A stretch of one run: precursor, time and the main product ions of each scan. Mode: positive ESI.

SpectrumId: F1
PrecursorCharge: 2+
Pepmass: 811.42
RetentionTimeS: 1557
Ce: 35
mz: [666.18, 666.88, 680.20, 680.88, 722.89, 727.90, 736.92, 738.04, 788.38, 789.02, 793.51, 802.27, 1065.48, 1066.45, 1164.60, 1165.52, 1166.61, 1222.66]
I: [12, 4, 38, 16, 14, 6, 100, 5, 14, 5, 7, 3, 3, 6, 7, 16, 7, 8]

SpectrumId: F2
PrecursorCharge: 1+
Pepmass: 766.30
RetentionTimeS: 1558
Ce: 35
mz: [401.19, 550.17, 551.20, 576.12, 577.16, 594.03, 594.99, 608.16, 609.23, 673.32, 674.19, 689.23, 690.28, 697.18, 698.24, 705.14, 706.26, 715.13, 716.14, 729.14, 730.25, 733.19, 734.15, 747.07, 748.15]
I: [6, 24, 17, 40, 32, 9, 5, 74, 47, 5, 6, 7, 7, 6, 7, 11, 6, 14, 18, 11, 14, 100, 91, 11, 11]

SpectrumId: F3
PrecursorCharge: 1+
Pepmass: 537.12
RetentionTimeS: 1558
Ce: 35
mz: [347.18, 361.15]
I: [4, 100]

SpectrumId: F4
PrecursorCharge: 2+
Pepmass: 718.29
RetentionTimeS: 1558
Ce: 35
mz: [313.41, 401.06, 425.31, 466.89, 475.11, 498.10, 513.18, 533.20, 542.31, 555.26, 564.12, 579.30, 586.32, 587.18, 625.18, 629.73, 637.13, 652.05, 695.16, 699.73, 700.40, 704.17, 782.45, 783.14, 790.58, 801.10, 801.88, 812.72, 833.09, 849.27, 887.49, 964.91, 977.26, 995.13, 1127.41, 1303.33]
I: [13, 10, 7, 11, 6, 15, 24, 20, 16, 8, 60, 46, 18, 6, 8, 26, 13, 100, 33, 9, 29, 8, 6, 5, 7, 7, 7, 8, 6, 38, 6, 6, 12, 16, 24, 33]

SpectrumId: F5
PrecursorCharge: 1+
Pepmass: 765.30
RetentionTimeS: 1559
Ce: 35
mz: [401.08, 550.26, 576.12, 593.97, 608.08, 673.25, 689.28, 697.24, 705.25, 715.17, 729.15, 733.24, 747.15]
I: [4, 22, 48, 6, 63, 7, 7, 10, 11, 18, 13, 100, 10]

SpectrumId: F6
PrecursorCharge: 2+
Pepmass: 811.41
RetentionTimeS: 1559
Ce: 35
mz: [666.14, 667.00, 680.21, 680.97, 722.81, 723.51, 728.07, 736.92, 738.02, 788.51, 793.27, 794.01, 1065.41, 1066.39, 1164.45, 1165.51, 1166.49, 1221.87, 1222.59, 1223.64]
I: [13, 3, 43, 18, 11, 3, 4, 100, 4, 19, 4, 6, 3, 5, 7, 16, 5, 3, 7, 3]

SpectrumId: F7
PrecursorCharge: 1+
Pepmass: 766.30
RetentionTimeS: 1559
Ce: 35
mz: [550.15, 551.21, 576.08, 577.14, 595.01, 608.13, 609.16, 674.12, 690.23, 698.27, 706.14, 716.14, 730.13, 734.10, 748.15]
I: [4, 17, 9, 30, 5, 15, 47, 6, 10, 9, 8, 20, 12, 100, 11]

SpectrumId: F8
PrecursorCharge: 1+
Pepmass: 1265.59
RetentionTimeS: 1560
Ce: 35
mz: [690.56, 997.71, 999.23, 1034.55, 1065.67, 1133.60, 1215.00, 1246.59]
I: [16, 10, 7, 31, 29, 33, 30, 100]

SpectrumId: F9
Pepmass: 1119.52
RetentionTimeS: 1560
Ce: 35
mz: [814.33, 890.16, 1017.36, 1046.21, 1075.13]
I: [100, 25, 7, 22, 88]

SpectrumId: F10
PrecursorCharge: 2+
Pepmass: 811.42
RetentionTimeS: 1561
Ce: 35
mz: [666.47, 680.38, 681.42, 722.78, 723.47, 728.50, 736.44, 737.05, 738.02, 788.33, 789.03, 793.54, 995.52, 1065.42, 1066.53, 1164.57, 1165.58, 1166.50, 1222.61, 1223.66]
I: [19, 63, 3, 14, 4, 6, 23, 100, 5, 20, 11, 10, 3, 6, 7, 8, 22, 3, 11, 3]

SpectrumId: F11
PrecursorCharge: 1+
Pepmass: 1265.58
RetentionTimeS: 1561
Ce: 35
mz: [527.22, 539.11, 698.41, 957.49, 994.32, 1002.67, 1028.43, 1061.77, 1065.34, 1187.28, 1228.02]
I: [8, 13, 42, 19, 94, 22, 13, 91, 21, 25, 100]

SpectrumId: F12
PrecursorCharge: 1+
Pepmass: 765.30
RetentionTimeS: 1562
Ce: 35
mz: [401.14, 550.21, 576.10, 594.15, 608.14, 673.14, 689.27, 697.11, 705.01, 715.06, 729.13, 733.20, 747.14]
I: [4, 22, 43, 4, 62, 6, 7, 5, 10, 19, 15, 100, 10]

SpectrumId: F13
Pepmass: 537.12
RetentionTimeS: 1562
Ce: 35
mz: [361.07]
I: [100]

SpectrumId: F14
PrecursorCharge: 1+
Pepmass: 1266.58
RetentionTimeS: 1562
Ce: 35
mz: [1066.06, 1085.15, 1101.31, 1169.17, 1223.60, 1247.22]
I: [21, 9, 12, 24, 100, 64]

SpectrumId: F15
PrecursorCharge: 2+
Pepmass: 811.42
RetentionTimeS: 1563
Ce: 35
mz: [666.31, 680.22, 680.96, 722.78, 723.64, 736.77, 737.49, 788.45, 793.19, 793.96, 802.20, 1065.54, 1066.56, 1164.33, 1165.45, 1166.53, 1221.71, 1222.61]
I: [17, 49, 17, 13, 5, 100, 29, 19, 5, 10, 4, 4, 7, 6, 18, 6, 4, 8]

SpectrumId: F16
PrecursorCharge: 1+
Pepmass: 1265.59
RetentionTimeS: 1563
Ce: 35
mz: [462.25, 850.10, 941.65]
I: [49, 100, 48]

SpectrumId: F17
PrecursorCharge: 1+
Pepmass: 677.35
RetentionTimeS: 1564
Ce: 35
mz: [267.17, 285.34, 393.24, 411.31, 429.30, 615.30, 641.22, 659.15]
I: [3, 11, 11, 100, 62, 6, 6, 13]

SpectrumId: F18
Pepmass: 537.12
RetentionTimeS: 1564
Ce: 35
mz: [361.14]
I: [100]

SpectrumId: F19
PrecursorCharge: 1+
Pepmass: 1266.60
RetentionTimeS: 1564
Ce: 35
mz: [1075.30, 1104.29, 1133.80, 1146.99, 1199.01, 1243.31, 1244.09]
I: [13, 12, 6, 13, 87, 100, 25]

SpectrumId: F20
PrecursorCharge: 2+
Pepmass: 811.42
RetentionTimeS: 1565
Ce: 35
mz: [666.42, 680.16, 680.97, 722.91, 728.06, 736.73, 737.34, 737.97, 788.35, 789.06, 793.64, 794.64, 994.39, 995.47, 1065.42, 1066.37, 1067.47, 1164.45, 1165.49, 1166.57, 1221.57, 1222.66]
I: [19, 57, 23, 18, 5, 100, 34, 8, 21, 6, 9, 3, 4, 4, 4, 7, 3, 8, 22, 5, 4, 11]

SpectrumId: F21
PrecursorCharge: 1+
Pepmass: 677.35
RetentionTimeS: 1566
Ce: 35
mz: [285.22, 375.18, 393.27, 411.28, 429.31, 615.27, 627.30, 645.21, 659.20]
I: [18, 6, 14, 100, 76, 5, 3, 6, 17]

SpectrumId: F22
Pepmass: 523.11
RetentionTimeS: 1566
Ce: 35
mz: [347.13]
I: [100]

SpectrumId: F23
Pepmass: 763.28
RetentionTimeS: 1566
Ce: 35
mz: [404.72, 454.47, 557.41, 606.01, 646.16, 672.94, 681.82, 699.62, 710.14, 712.83, 713.53, 731.32, 734.19, 743.29, 745.10, 751.67]
I: [3, 5, 4, 13, 3, 5, 3, 3, 6, 5, 10, 21, 3, 6, 100, 6]

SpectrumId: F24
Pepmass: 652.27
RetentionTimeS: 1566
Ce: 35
mz: [279.66, 332.92, 347.10, 348.15, 483.41, 498.07, 506.18, 513.16, 533.22, 571.28, 585.93, 600.27, 628.73, 631.53, 637.41, 642.46]
I: [5, 4, 56, 100, 5, 11, 3, 12, 4, 5, 5, 4, 8, 6, 14, 6]

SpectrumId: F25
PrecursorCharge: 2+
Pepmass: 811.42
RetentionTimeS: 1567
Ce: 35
mz: [666.21, 666.98, 680.19, 680.92, 722.77, 728.09, 736.77, 737.50, 788.50, 793.36, 794.25, 802.11, 994.40, 1065.55, 1066.41, 1164.46, 1165.53, 1166.56, 1221.58, 1222.52]
I: [20, 5, 53, 19, 16, 7, 100, 32, 28, 7, 5, 4, 4, 5, 6, 7, 18, 6, 4, 7]

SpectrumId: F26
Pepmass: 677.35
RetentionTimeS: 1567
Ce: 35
mz: [285.27, 374.91, 375.62, 393.31, 411.28, 429.33, 522.11, 582.49, 596.57, 641.33, 645.25, 650.85, 654.16, 659.17]
I: [18, 3, 3, 18, 100, 90, 3, 4, 3, 4, 6, 4, 9, 18]

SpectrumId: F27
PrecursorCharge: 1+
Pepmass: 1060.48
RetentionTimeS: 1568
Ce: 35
mz: [423.28, 554.37, 572.45, 590.37, 716.39, 734.35, 752.37, 766.30, 884.38, 910.27, 928.25]
I: [4, 4, 5, 10, 3, 14, 79, 11, 5, 5, 100]

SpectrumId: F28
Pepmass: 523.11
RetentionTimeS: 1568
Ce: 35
mz: [347.10]
I: [100]

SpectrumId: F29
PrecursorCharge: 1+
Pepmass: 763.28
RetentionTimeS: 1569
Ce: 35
mz: [283.22, 321.05, 331.26, 347.06, 377.95, 392.01, 437.98, 506.35, 538.74, 542.98, 581.79, 585.50, 588.35, 592.41, 601.22, 608.05, 622.52, 642.19, 644.11, 646.58, 648.44, 649.30, 655.09, 659.38, 665.42, 681.38, 699.03, 701.46, 711.22, 713.14, 722.00, 723.77, 730.99, 742.48, 745.26, 746.80]
I: [5, 4, 10, 4, 7, 6, 7, 11, 5, 8, 5, 8, 4, 8, 33, 11, 14, 5, 10, 7, 10, 12, 6, 9, 4, 11, 5, 11, 6, 18, 22, 9, 21, 16, 100, 27]

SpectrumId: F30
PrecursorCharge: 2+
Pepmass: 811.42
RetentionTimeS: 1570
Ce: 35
mz: [666.19, 666.97, 680.20, 680.87, 722.80, 727.91, 736.96, 788.25, 788.94, 793.67, 995.42, 1065.54, 1066.54, 1164.60, 1165.52, 1166.58, 1222.57]
I: [11, 5, 44, 11, 12, 6, 100, 11, 4, 7, 3, 4, 5, 7, 12, 3, 7]

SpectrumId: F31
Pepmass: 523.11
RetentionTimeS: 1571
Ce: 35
mz: [347.07]
I: [100]

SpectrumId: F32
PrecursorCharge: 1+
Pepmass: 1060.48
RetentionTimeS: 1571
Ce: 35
mz: [405.21, 423.36, 451.26, 469.33, 554.31, 572.30, 590.48, 716.37, 734.32, 752.29, 766.30, 898.44, 928.32]
I: [4, 7, 5, 3, 4, 5, 7, 4, 9, 65, 10, 3, 100]

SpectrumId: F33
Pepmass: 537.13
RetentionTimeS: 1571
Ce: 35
mz: [361.06]
I: [100]

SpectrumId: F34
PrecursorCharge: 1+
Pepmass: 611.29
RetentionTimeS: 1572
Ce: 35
mz: [195.21, 196.22, 197.22, 236.19, 237.30, 361.08, 362.15, 363.12, 365.19, 366.29, 367.26, 368.18, 369.23, 370.25, 397.25, 398.26, 399.29, 435.98, 437.15, 438.23, 448.19, 449.24, 450.28, 562.32, 578.23, 579.33, 593.35, 594.36]
I: [16, 8, 4, 8, 7, 16, 17, 24, 6, 11, 11, 7, 14, 9, 38, 74, 100, 7, 10, 13, 25, 81, 99, 3, 10, 47, 7, 7]

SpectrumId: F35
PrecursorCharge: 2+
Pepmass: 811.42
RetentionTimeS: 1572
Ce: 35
mz: [666.30, 666.99, 680.22, 681.02, 723.07, 727.71, 736.77, 737.42, 788.50, 793.58, 794.43, 994.47, 995.56, 1065.46, 1066.47, 1164.78, 1165.55, 1166.46, 1222.53, 1223.56]
I: [15, 5, 58, 15, 20, 5, 100, 34, 22, 13, 4, 3, 3, 6, 7, 14, 14, 5, 9, 3]

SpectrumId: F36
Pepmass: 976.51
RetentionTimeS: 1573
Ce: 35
mz: [294.52, 472.32, 680.99, 788.64, 804.75, 837.30, 886.85, 927.48, 932.65, 943.91, 953.36, 957.82]
I: [42, 12, 6, 14, 84, 23, 73, 94, 34, 100, 43, 29]

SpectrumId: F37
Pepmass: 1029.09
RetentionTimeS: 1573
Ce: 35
mz: [789.38, 803.50, 933.58, 946.73, 954.93, 964.26, 965.22, 966.03, 970.12, 971.05, 975.91, 978.93, 982.85, 983.69, 986.14, 988.40, 990.05, 991.30, 992.88, 993.76, 995.38, 995.99, 997.64, 998.30, 999.10, 1000.21, 1001.17, 1002.41, 1004.86, 1007.27, 1008.03, 1010.00, 1010.81, 1012.73, 1014.04, 1014.97]
I: [9, 5, 6, 6, 8, 6, 25, 17, 7, 20, 9, 6, 24, 8, 15, 6, 40, 47, 9, 60, 61, 36, 54, 24, 14, 28, 100, 22, 41, 52, 39, 47, 20, 41, 10, 6]

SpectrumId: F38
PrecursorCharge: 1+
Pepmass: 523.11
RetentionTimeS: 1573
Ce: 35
mz: [347.06]
I: [100]

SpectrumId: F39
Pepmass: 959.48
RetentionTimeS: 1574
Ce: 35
mz: [296.62, 327.14, 367.00, 515.49, 632.59, 682.10, 719.03, 721.17, 797.47, 936.28]
I: [20, 9, 9, 54, 45, 25, 16, 57, 41, 100]

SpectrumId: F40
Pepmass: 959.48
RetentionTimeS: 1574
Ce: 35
mz: [285.02, 312.99, 421.35, 635.17, 687.58, 709.98, 797.38, 844.55, 929.94]
I: [8, 7, 12, 29, 13, 9, 100, 15, 75]

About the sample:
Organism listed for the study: Spinacia oleracea
MS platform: LTQ-FT (Thermo Fisher Scientific)
Sample: tissue: leaf; cultivar: Nihon; organism: Spinacia oleracea
Title: Comparison of leaf metabolites among spinach varieties
